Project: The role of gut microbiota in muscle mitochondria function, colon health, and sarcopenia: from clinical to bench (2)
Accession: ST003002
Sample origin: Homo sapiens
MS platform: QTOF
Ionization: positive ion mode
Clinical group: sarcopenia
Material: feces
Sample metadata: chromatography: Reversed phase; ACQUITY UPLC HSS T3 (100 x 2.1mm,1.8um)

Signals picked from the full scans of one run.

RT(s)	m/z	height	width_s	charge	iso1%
360	331.166	7.7e2	5	-	-
360	267.195	5.4e2	25	-	-
360	338.967	5.1e2	13	-	-
360	325.199	4.5e2	25	-	-
360	130.108	6.2e2	15	-	-
360	383.203	3.4e2	9	-	-
360	99.980	3.4e2	6	-	-
360	529.889	3.2e2	25	-	-
361	104.993	4.6e2	26	-	-
361	300.217	4.4e2	19	-	-
361	187.064	2.8e2	5	-	-
361	265.179	9.4e2	26	-	-
361	473.250	6.4e2	3	-	-
361	347.182	3.9e2	22	-	-
361	82.998	2.9e2	2	-	-
362	307.189	5.2e2	27	-	-
362	827.619	4.0e2	5	-	-
362	263.162	3.9e2	23	-	-
362	346.257	2.5e2	3	-	-
362	397.228	3.9e2	2	-	-
363	256.964	1.5e3	26	-	-
363	367.209	4.2e2	27	-	-
363	309.205	6.5e2	29	-	-
363	275.176	6.2e2	3	-	-
363	223.169	5.6e2	27	-	-
363	297.159	4.4e2	2	-	-
363	127.076	2.7e2	7	-	-
364	293.173	2.9e2	9	-	-
364	501.388	6.2e2	3	-	-
365	359.112	8.5e2	3	-	-
365	82.999	2.5e2	5	-	-
365	293.210	4.2e2	26	-	-
366	809.608	7.2e2	12	1	42
367	467.263	1.5e3	3	1	36
367	142.976	6.4e2	31	-	-
367	335.219	6.0e2	25	-	-
367	349.198	5.4e2	26	-	-
367	449.253	5.3e2	2	-	-
368	811.623	8.7e2	3	1	53
369	253.179	3.5e2	13	-	-
370	241.180	6.0e2	24	-	-
370	247.086	3.6e2	2	-	-
370	592.319	3.2e2	5	-	-
370	799.568	8.5e2	2	-	-
370	426.321	7.6e2	3	-	-
370	355.263	6.7e2	2	-	-
370	810.612	3.5e2	3	-	-
371	346.258	3.0e2	13	-	-
372	371.257	3.3e2	2	-	-
372	430.315	3.2e2	3	-	-
372	180.102	5.5e2	2	-	-
372	145.123	4.8e2	4	-	-
373	243.099	1.5e3	5	-	-
373	163.133	7.2e2	29	-	-
373	475.266	3.4e2	2	-	-
373	303.111	1.6e3	4	-	-
373	89.060	7.4e2	6	-	-
373	319.190	6.0e2	2	-	-
373	385.114	3.3e2	2	-	-
374	222.170	8.9e2	5	-	-
374	306.086	3.4e2	3	-	-
374	287.134	4.3e2	3	-	-
374	631.331	3.8e2	4	-	-
375	267.196	2.7e2	3	-	-
375	361.175	9.1e2	3	-	-
376	182.050	8.4e2	2	-	-
376	241.180	2.9e2	2	-	-
376	487.229	5.9e2	2	-	-
376	228.196	4.3e2	12	-	-
378	811.624	8.5e2	2	-	-
379	445.233	1.4e3	4	-	-
379	795.538	8.6e2	3	1	43
379	893.489	7.7e2	3	1	50
379	335.236	6.0e2	3	-	-
379	530.345	6.0e2	2	-	-
379	555.309	4.1e2	3	-	-
379	508.362	3.0e2	3	-	-
379	833.025	4.8e2	2	-	-
380	920.508	1.6e3	4	1	41
380	666.528	3.2e2	2	-	-
381	260.259	5.4e2	8	-	-
382	230.248	9.0e2	6	-	-
383	422.290	7.7e2	4	-	-
383	283.189	2.5e2	3	-	-
384	88.048	3.7e2	3	-	-
385	209.154	3.2e2	12	-	-
385	281.173	2.9e2	6	-	-
386	228.129	1.3e3	15	-	-
386	406.352	9.1e2	4	-	-
386	335.219	7.0e2	30	-	-
386	99.979	3.1e2	7	-	-
387	163.133	5.6e2	31	-	-
387	590.304	3.5e2	6	-	-
387	342.227	3.0e2	5	-	-
387	529.889	3.4e2	6	-	-
388	290.269	3.9e2	3	-	-
388	360.237	3.6e2	18	-	-
388	367.209	3.6e2	10	-	-
388	810.612	3.0e2	2	-	-
389	589.300	8.9e2	8	-	-
389	591.343	5.1e2	6	-	-
389	739.424	5.8e2	3	-	-
390	295.227	1.1e3	32	-	-
390	283.189	4.0e2	10	-	-
390	305.172	3.8e2	23	-	-
390	325.199	3.5e2	15	-	-
391	347.182	2.6e2	21	-	-
391	811.624	6.8e2	3	-	-
391	241.180	5.1e2	31	-	-
391	386.290	3.9e2	2	-	-
391	229.141	2.4e2	3	-	-
392	320.258	3.8e2	4	-	-
392	263.163	7.0e2	6	-	-
392	793.613	3.9e2	3	-	-
392	88.048	2.6e2	7	-	-
393	265.179	5.2e2	27	-	-
393	302.215	6.4e2	4	-	-
393	365.193	3.9e2	27	-	-
394	456.331	5.3e2	4	-	-
394	323.183	5.1e2	31	-	-
394	281.173	2.5e2	2	-	-
395	307.189	5.2e2	28	-	-
395	343.295	1.0e3	3	-	-
396	707.542	5.6e2	3	-	-
396	258.243	3.9e2	4	-	-
397	318.279	6.9e2	9	-	-
397	266.152	4.0e2	4	-	-
397	101.950	1.3e3	31	-	-
397	130.159	4.1e2	80	-	-
398	390.264	9.6e2	13	-	-
398	353.230	8.6e2	14	-	-
398	211.169	7.8e2	10	-	-
398	95.085	7.2e2	13	-	-
398	81.070	5.1e2	29	-	-
398	109.101	4.3e2	13	-	-
398	157.018	8.9e2	31	-	-
398	193.159	7.7e2	10	-	-
398	313.237	5.5e2	16	-	-
398	158.997	4.9e2	32	-	-
399	475.266	1.7e3	3	1	26
399	175.148	6.8e2	10	-	-
399	301.180	5.9e2	3	-	-
399	283.169	5.7e2	3	-	-
399	213.164	4.9e2	2	-	-
399	279.093	4.7e2	3	-	-
399	107.967	4.1e2	24	-	-
400	645.558	8.4e2	3	-	-
400	410.290	4.1e2	4	-	-
400	663.568	6.5e2	3	-	-
400	753.621	5.6e2	4	-	-
401	735.611	5.2e2	3	-	-
401	89.060	3.7e2	29	-	-
401	158.154	7.4e2	3	-	-
401	456.368	4.7e2	2	-	-
402	94.041	5.0e2	217	-	-
403	328.248	7.6e2	30	-	-
403	318.228	2.3e2	3	-	-
403	364.269	4.7e2	23	-	-
403	367.208	3.1e2	3	-	-
403	209.153	2.6e2	4	-	-
404	321.169	1.2e3	3	-	-
404	343.152	6.0e2	2	-	-
404	223.169	5.5e2	31	-	-
404	267.195	3.9e2	29	-	-
404	124.024	6.9e2	30	-	-
405	142.976	6.9e2	30	-	-
405	354.072	4.5e2	28	-	-
405	347.182	3.4e2	5	-	-
406	256.964	1.7e3	30	-	-
406	416.279	1.1e3	6	1	35
406	388.305	5.8e2	6	-	-
406	603.373	3.6e2	4	-	-
406	123.044	1.4e3	3	-	-
406	130.108	5.1e2	10	-	-
407	333.203	9.2e2	28	-	-
407	322.122	8.9e2	3	-	-
407	344.104	4.7e2	2	-	-
408	529.889	3.7e2	20	-	-
408	316.285	1.2e3	3	-	-
408	104.993	5.6e2	30	-	-
409	293.210	1.1e3	25	-	-
409	309.205	6.1e2	31	-	-
409	793.613	5.2e2	7	-	-
409	496.243	4.3e2	2	-	-
409	291.194	4.0e2	14	-	-
409	283.189	3.4e2	9	-	-
409	360.237	3.0e2	6	-	-
409	296.230	2.8e2	5	-	-
409	180.978	1.3e3	31	-	-
409	351.214	8.3e2	28	-	-
409	338.967	5.6e2	29	-	-
409	311.221	5.6e2	24	-	-
409	262.981	5.4e2	29	-	-
409	369.224	3.4e2	11	-	-
410	140.002	1.7e3	32	-	-
410	471.235	1.2e3	2	-	-
410	449.252	6.7e2	2	-	-
410	346.258	8.2e2	27	-	-
410	466.279	6.4e2	2	-	-
411	795.629	1.7e3	3	1	42
